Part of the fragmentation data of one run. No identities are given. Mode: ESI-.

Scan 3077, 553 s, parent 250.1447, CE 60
abundant (> 25 %): 92.3422. less abundant (5–25 %): 58.2188 75.9276 137.7706 144.6176 151.3791 160.2763 214.7561.

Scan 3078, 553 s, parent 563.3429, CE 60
abundant (> 25 %): 92.3437. less abundant (5–25 %): 60.0612 68.3592 123.1405 444.9828.

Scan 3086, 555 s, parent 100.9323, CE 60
abundant (> 25 %): 99.9244. less abundant (5–25 %): 100.9245 100.9322. low abundance (≤ 5 %): 100.9597.

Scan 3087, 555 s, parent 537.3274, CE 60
abundant (> 25 %): 78.9576 96.9588 112.0178 261.9722 273.9683 291.8057 369.9567 521.3465.

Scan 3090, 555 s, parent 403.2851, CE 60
abundant (> 25 %): 53.0553 55.0087 65.6218 66.1935 67.3585 69.3996 84.5373 92.3406 92.3454 106.2696 115.3339 120.5875 268.6609.

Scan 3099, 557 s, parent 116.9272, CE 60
abundant (> 25 %): 99.9243. less abundant (5–25 %): 100.9245 116.9271.

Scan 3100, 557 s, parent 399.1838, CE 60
abundant (> 25 %): 99.9243 116.9272. less abundant (5–25 %): 100.9245 100.9321 115.9193 117.9271.

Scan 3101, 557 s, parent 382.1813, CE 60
abundant (> 25 %): 99.9242. low abundance (≤ 5 %): 96.9588 100.9244 115.9193 116.9271 168.1951 374.8966.

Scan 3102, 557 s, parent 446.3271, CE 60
abundant (> 25 %): 59.9122 61.9868 72.0079 142.1556 160.9998 443.4794.

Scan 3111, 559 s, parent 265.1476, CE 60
abundant (> 25 %): 96.9586. less abundant (5–25 %): 79.9558 92.3405. low abundance (≤ 5 %): 95.9508.

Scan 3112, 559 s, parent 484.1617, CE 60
abundant (> 25 %): 99.9244 116.9273. less abundant (5–25 %): 61.9868 115.9192. low abundance (≤ 5 %): 100.9323 132.8267 209.0484 288.1134 333.2074.

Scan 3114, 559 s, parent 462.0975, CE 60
abundant (> 25 %): 162.8376. less abundant (5–25 %): 196.0092 366.1496 440.3548.

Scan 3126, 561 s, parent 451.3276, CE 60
abundant (> 25 %): 57.9438 61.9869 100.1187 118.8370 136.0677 170.1737 352.7831 383.0265 408.7740.

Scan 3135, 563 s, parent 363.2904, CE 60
abundant (> 25 %): 81.0331 99.9244 122.0358 135.0441.

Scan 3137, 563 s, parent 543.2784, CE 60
abundant (> 25 %): 99.9243 100.9322 115.9194. less abundant (5–25 %): 61.9867 106.0153 116.9267 372.7305 467.9593 534.7803.

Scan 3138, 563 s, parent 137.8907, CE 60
abundant (> 25 %): 93.0330 99.9244 100.9244. less abundant (5–25 %): 101.9228 137.8904. low abundance (≤ 5 %): 122.9359.

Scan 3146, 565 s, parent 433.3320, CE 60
abundant (> 25 %): 92.3416 99.9245. less abundant (5–25 %): 54.3960 69.6573 86.1727 102.8162 131.8629 157.3575 158.2796 166.9852 233.5369.

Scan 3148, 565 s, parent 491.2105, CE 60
abundant (> 25 %): 99.9244 116.9272. less abundant (5–25 %): 79.9558 100.9319 115.9195. low abundance (≤ 5 %): 61.9870 70.9111 86.9469 100.9246 137.8338 254.9183 320.7466 350.1812.

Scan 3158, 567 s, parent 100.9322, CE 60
abundant (> 25 %): 99.9243. less abundant (5–25 %): 100.9245 100.9321. low abundance (≤ 5 %): 100.9596.

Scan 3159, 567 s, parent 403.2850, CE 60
abundant (> 25 %): 91.9617 156.9527 186.1794 291.1561.

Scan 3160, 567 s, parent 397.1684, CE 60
abundant (> 25 %): 99.9244 116.9272. less abundant (5–25 %): 115.9191. low abundance (≤ 5 %): 97.9298 100.9247 100.9320 117.9276 345.0392.

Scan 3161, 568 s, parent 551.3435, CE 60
abundant (> 25 %): 55.9235 61.9867 197.9711 347.7184.

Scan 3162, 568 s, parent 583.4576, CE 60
abundant (> 25 %): 62.1362 81.8622 82.1270 92.3444 94.8270 101.3471 138.2585 148.6299 289.4350. less abundant (5–25 %): 56.1219 56.8968 58.5321 60.6483 69.4402.

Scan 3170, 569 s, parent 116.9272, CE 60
abundant (> 25 %): 99.9243. less abundant (5–25 %): 100.9244 116.9271.

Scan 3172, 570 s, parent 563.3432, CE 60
abundant (> 25 %): 56.5387 58.7958 61.9870 72.8523 77.8209 92.3414 97.7820 103.5297 103.9721 109.1848 152.4516 178.9161 219.7191 282.6796 302.5699.

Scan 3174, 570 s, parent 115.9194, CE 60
abundant (> 25 %): 99.9244. less abundant (5–25 %): 115.9193. low abundance (≤ 5 %): 100.9245.

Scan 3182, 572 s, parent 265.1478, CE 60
abundant (> 25 %): 96.9587. less abundant (5–25 %): 79.9559. low abundance (≤ 5 %): 95.9508.

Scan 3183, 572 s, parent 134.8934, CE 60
abundant (> 25 %): 99.9244 134.8933. less abundant (5–25 %): 100.9245.

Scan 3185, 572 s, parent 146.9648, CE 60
abundant (> 25 %): 61.9869. low abundance (≤ 5 %): 87.9240.

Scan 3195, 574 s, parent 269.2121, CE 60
abundant (> 25 %): 92.3406. less abundant (5–25 %): 67.1581 67.2114 67.9352 92.3458.

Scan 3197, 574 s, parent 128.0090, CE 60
abundant (> 25 %): 74.5764 92.3442 115.0349. less abundant (5–25 %): 82.4352 87.5965 92.7343 110.4267.

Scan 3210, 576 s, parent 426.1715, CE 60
abundant (> 25 %): 99.9245. less abundant (5–25 %): 116.9273 169.1048 188.9144 193.1403 239.7745 253.2336 331.2763 374.1265.

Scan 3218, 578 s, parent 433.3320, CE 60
abundant (> 25 %): 52.9309 66.9113 77.0884 194.9546 350.8663 395.8207.

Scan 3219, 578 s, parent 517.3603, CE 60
abundant (> 25 %): 61.9869. low abundance (≤ 5 %): 93.9775 98.8848 124.9588 198.8547 439.2101.

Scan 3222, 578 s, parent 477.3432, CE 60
abundant (> 25 %): 92.3430. less abundant (5–25 %): 56.9400 61.1662 75.5823 112.4769 244.0779 376.0891.

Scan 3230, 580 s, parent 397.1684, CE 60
abundant (> 25 %): 99.9245 116.9273. less abundant (5–25 %): 115.9197 117.9273. low abundance (≤ 5 %): 85.8686 100.9248 100.9317 110.0918 253.1279 279.7050 282.9812.

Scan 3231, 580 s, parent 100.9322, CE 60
abundant (> 25 %): 99.9244. less abundant (5–25 %): 100.9245 100.9322. low abundance (≤ 5 %): 100.9595.

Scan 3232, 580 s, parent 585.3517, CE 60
abundant (> 25 %): 61.9869. low abundance (≤ 5 %): 77.8821 99.9241 116.9274 170.9740 402.7650 482.7188.

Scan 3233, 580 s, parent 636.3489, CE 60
abundant (> 25 %): 68.0905 127.9528 131.1102 162.9492 413.3982 548.3605 599.1706.

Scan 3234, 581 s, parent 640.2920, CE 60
abundant (> 25 %): 99.9243 116.9272. less abundant (5–25 %): 80.8858 264.2116 399.8495. low abundance (≤ 5 %): 247.8715 584.2767.

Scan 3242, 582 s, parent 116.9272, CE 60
abundant (> 25 %): 99.9243. less abundant (5–25 %): 100.9244 116.9271.

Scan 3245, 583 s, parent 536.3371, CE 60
abundant (> 25 %): 61.9869. low abundance (≤ 5 %): 110.9417 145.1107 479.1892.

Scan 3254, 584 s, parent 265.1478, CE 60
abundant (> 25 %): 96.9587. less abundant (5–25 %): 79.9559 95.9509.

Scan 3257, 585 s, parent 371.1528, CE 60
abundant (> 25 %): 99.9245 116.9272. less abundant (5–25 %): 61.9868 68.8898 100.9317 115.9193 159.9947 233.8524.

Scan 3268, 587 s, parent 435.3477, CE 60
abundant (> 25 %): 74.9927 295.2675 393.1000 435.3463.

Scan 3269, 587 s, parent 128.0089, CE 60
abundant (> 25 %): 92.3437. less abundant (5–25 %): 58.0837 86.9638 114.0908.

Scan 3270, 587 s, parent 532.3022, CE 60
abundant (> 25 %): 78.9576 92.3437. less abundant (5–25 %): 56.1033 116.4629 380.4954. low abundance (≤ 5 %): 51.8225.

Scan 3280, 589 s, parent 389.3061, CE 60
abundant (> 25 %): 60.1178 66.1896 81.2149 85.3285 87.7732 90.5316 92.3395 92.3453 155.5196 191.2076 229.4748 265.7336 274.5879 289.8679.

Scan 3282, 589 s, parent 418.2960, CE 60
abundant (> 25 %): 50.9655 51.9738 83.8763 116.0064 126.9420 135.0959 168.0399 323.6959 367.6869.

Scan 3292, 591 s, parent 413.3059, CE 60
abundant (> 25 %): 60.0886 125.9774 135.0435 156.0433 215.7551.

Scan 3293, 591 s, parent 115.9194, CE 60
abundant (> 25 %): 99.9244. less abundant (5–25 %): 115.9194. low abundance (≤ 5 %): 100.9244.

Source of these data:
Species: Rattus norvegicus
Acquired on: Thermo Q Exactive Orbitrap
Dose: 0.07875 g/kg body weight
Time: 2 weeks
Treatment: Rhododendron molle extract
Health: CCl4-induced liver fibrosis
Material: feces
Sample: chromatography: Reversed phase; ACQUITY UPLC HSS T3 (100 x 2.1mm, 1.8um)
Data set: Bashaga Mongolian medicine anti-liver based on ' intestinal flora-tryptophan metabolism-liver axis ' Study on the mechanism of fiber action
